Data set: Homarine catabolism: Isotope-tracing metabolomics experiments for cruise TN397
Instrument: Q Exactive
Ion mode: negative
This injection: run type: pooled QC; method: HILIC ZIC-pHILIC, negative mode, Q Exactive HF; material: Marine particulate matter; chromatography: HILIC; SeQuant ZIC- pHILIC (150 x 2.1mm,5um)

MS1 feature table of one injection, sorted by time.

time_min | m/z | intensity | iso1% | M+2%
23.98 | 153.0411 | 6.0e4 | - | -
23.98 | 68.0243 | 5.7e4 | - | -
23.98 | 84.0444 | 5.2e4 | - | -
23.98 | 122.0431 | 4.8e4 | - | -
23.98 | 207.0523 | 4.2e4 | - | -
23.99 | 232.0841 | 6.1e4 | - | -
23.99 | 192.0410 | 5.3e4 | - | -
23.99 | 151.0255 | 4.7e4 | - | -
24.01 | 61.0042 | 5.5e4 | - | -
24.01 | 138.9136 | 4.7e4 | - | -
24.01 | 151.0391 | 4.7e4 | - | -
24.02 | 105.0448 | 4.6e5 | - | -
24.02 | 168.0773 | 6.3e4 | - | -
24.02 | 216.0891 | 6.0e4 | - | -
24.02 | 160.0622 | 5.8e4 | - | -
24.02 | 218.0683 | 4.4e4 | - | -
24.04 | 90.0087 | 3.2e5 | - | -
24.04 | 126.0299 | 2.6e5 | - | -
24.04 | 115.0139 | 1.6e5 | - | -
24.04 | 165.0776 | 5.9e4 | - | -
24.04 | 106.0161 | 5.6e4 | - | -
24.04 | 172.0510 | 5.1e4 | - | -
24.04 | 227.0576 | 5.0e4 | - | -
24.04 | 117.0448 | 4.5e4 | - | -
24.06 | 158.0465 | 6.1e4 | - | -
24.06 | 192.0776 | 4.9e4 | - | -
24.06 | 128.0092 | 4.8e4 | - | -
24.06 | 156.0560 | 4.3e4 | - | -
24.07 | 94.9920 | 2.8e5 | - | -
24.07 | 96.0557 | 1.2e5 | - | -
24.07 | 127.0391 | 5.2e4 | - | -
24.09 | 199.0622 | 4.9e4 | - | -
24.09 | 163.0507 | 4.6e4 | - | -
24.09 | 99.0441 | 4.4e4 | - | -
24.09 | 161.0825 | 4.1e4 | - | -
24.09 | 112.0268 | 4.0e4 | - | -
24.12 | 61.0431 | 5.7e4 | - | -
24.12 | 124.0032 | 4.4e4 | - | -
24.13 | 61.0022 | 2.8e5 | - | -
24.13 | 130.0137 | 5.2e4 | - | -
24.13 | 165.0300 | 5.2e4 | - | -
24.13 | 157.0115 | 4.8e4 | - | -
24.15 | 135.0668 | 6.2e4 | - | -
24.15 | 117.0033 | 4.6e4 | - | -
24.15 | 174.9406 | 4.3e4 | - | -
24.16 | 61.0088 | 1.6e5 | - | -
24.16 | 135.9818 | 4.3e4 | - | -
24.16 | 126.0551 | 4.0e4 | - | -
24.18 | 114.0298 | 4.8e4 | - | -
24.18 | 138.0382 | 4.6e4 | - | -
24.19 | 118.0401 | 3.0e5 | - | -
24.19 | 214.0807 | 7.2e4 | - | -
24.19 | 216.0890 | 6.0e4 | - | -
24.19 | 126.0663 | 4.3e4 | - | -
24.19 | 147.0557 | 4.1e4 | - | -
24.21 | 111.0554 | 3.9e5 | - | -
24.21 | 68.0243 | 5.1e4 | - | -
24.21 | 157.0611 | 4.6e4 | - | -
24.22 | 116.0244 | 1.8e5 | - | -
24.22 | 80.0131 | 4.6e4 | - | -
24.24 | 117.0297 | 5.5e4 | - | -
24.24 | 77.0134 | 4.8e4 | - | -
24.27 | 186.0781 | 5.5e4 | - | -
24.29 | 138.0301 | 3.3e5 | - | -
24.29 | 153.0298 | 1.5e5 | - | -
24.29 | 165.0410 | 1.1e5 | - | -
24.29 | 209.0678 | 6.2e4 | - | -
24.30 | 124.0507 | 4.5e5 | - | -
24.30 | 96.0193 | 1.0e5 | - | -
24.30 | 142.0250 | 5.9e4 | - | -
24.30 | 181.0726 | 5.8e4 | - | -
24.30 | 189.0415 | 5.4e4 | - | -
24.32 | 103.0027 | 4.7e4 | - | -
24.32 | 84.0207 | 4.5e4 | - | -
24.35 | 76.0029 | 3.9e5 | - | -
24.35 | 115.0139 | 1.6e5 | - | -
24.35 | 122.0431 | 5.1e4 | - | -
24.35 | 111.0078 | 4.7e4 | - | -
24.36 | 96.0444 | 6.1e4 | - | -
24.36 | 227.0575 | 4.6e4 | - | -
24.36 | 98.0430 | 4.6e4 | - | -
24.36 | 117.0911 | 4.1e4 | - | -
24.38 | 123.0191 | 3.6e5 | - | -
24.39 | 119.0241 | 4.5e5 | - | -
24.39 | 114.0187 | 3.8e5 | - | -
24.39 | 123.0555 | 3.3e5 | - | -
24.39 | 135.0191 | 1.6e5 | - | -
24.39 | 124.0142 | 9.5e4 | - | -
24.39 | 138.0381 | 6.2e4 | - | -
24.39 | 218.0682 | 5.6e4 | - | -
24.39 | 118.0037 | 5.6e4 | - | -
24.39 | 198.0518 | 4.2e4 | - | -
24.41 | 100.0223 | 6.0e4 | - | -
24.41 | 192.0411 | 4.7e4 | - | -
24.41 | 97.0114 | 4.6e4 | - | -
24.41 | 111.0441 | 4.5e4 | - | -
24.42 | 129.0297 | 2.1e5 | - | -
24.42 | 116.0788 | 4.7e4 | - | -
24.44 | 141.0297 | 2.3e5 | - | -
24.44 | 112.0394 | 1.9e5 | - | -
24.44 | 61.0362 | 8.8e4 | - | -
24.44 | 166.0252 | 5.8e4 | - | -
24.44 | 219.0885 | 4.9e4 | - | -
24.46 | 100.9846 | 1.2e5 | - | -
24.46 | 77.0134 | 6.1e4 | - | -
24.47 | 117.0294 | 5.9e4 | - | -
24.47 | 75.0188 | 5.2e4 | - | -
24.49 | 85.0032 | 3.5e5 | - | -
24.49 | 85.0396 | 1.5e5 | - | -
24.49 | 61.0041 | 6.4e4 | - | -
24.49 | 106.0162 | 5.4e4 | - | -
24.49 | 92.9739 | 5.2e4 | - | -
24.50 | 84.0080 | 3.3e5 | - | -
24.50 | 127.0504 | 3.0e5 | - | -
24.50 | 139.0505 | 2.9e5 | - | -
24.50 | 84.0273 | 1.9e5 | - | -
24.50 | 124.0394 | 7.6e4 | - | -
24.50 | 169.0613 | 5.3e4 | - | -
24.50 | 164.0824 | 5.1e4 | - | -
24.50 | 84.0207 | 4.8e4 | - | -
24.50 | 104.0343 | 4.0e4 | - | -
24.52 | 142.0402 | 6.1e4 | - | -
24.52 | 132.0293 | 5.4e4 | - | -
24.53 | 172.9763 | 5.4e4 | - | -
24.55 | 117.0182 | 1.5e5 | - | -
24.55 | 127.0140 | 1.3e5 | - | -
24.55 | 135.9443 | 6.0e4 | - | -
24.55 | 195.0521 | 5.0e4 | - | -
24.55 | 208.9498 | 4.8e4 | - | -
24.55 | 80.0131 | 4.6e4 | - | -
24.56 | 100.0030 | 2.9e5 | - | -
24.56 | 163.0507 | 5.8e4 | - | -
24.56 | 99.9880 | 4.8e4 | - | -
24.58 | 150.0301 | 2.9e5 | - | -
24.58 | 61.9982 | 8.8e4 | - | -
24.58 | 61.0050 | 6.5e4 | - | -
24.58 | 159.0404 | 4.5e4 | - | -
24.58 | 115.0027 | 4.4e4 | - | -
24.59 | 116.0343 | 1.6e5 | - | -
24.59 | 114.0299 | 4.4e4 | - | -
24.62 | 166.0253 | 4.3e4 | - | -
24.62 | 120.0275 | 4.2e4 | - | -
24.64 | 135.0385 | 6.1e4 | - | -
24.67 | 115.0139 | 1.6e5 | - | -
24.67 | 207.0523 | 5.6e4 | - | -
24.67 | 198.0227 | 4.3e4 | - | -
24.69 | 102.0550 | 1.0e5 | - | -
24.73 | 151.0390 | 4.0e4 | - | -
24.75 | 61.9982 | 9.6e4 | - | -
24.75 | 117.0547 | 5.4e4 | - | -
24.76 | 61.0166 | 4.2e5 | - | -
24.76 | 124.0032 | 4.1e4 | - | -
24.78 | 110.0238 | 2.5e5 | - | -
24.78 | 120.0194 | 2.3e5 | - | -
24.78 | 88.0029 | 2.0e5 | - | -
24.78 | 144.0294 | 5.9e4 | - | -
24.79 | 81.0447 | 4.7e5 | - | -
24.79 | 84.0192 | 3.0e5 | - | -
24.81 | 107.0372 | 5.0e4 | - | -
24.81 | 117.0449 | 4.7e4 | - | -
24.84 | 208.9498 | 5.2e4 | - | -
24.84 | 138.9136 | 4.3e4 | - | -
24.86 | 124.0143 | 9.4e4 | - | -
24.90 | 61.0272 | 9.1e4 | - | -
24.92 | 108.0387 | 4.6e4 | - | -
24.93 | 126.0300 | 2.1e5 | - | -
24.93 | 230.0685 | 4.4e4 | - | -
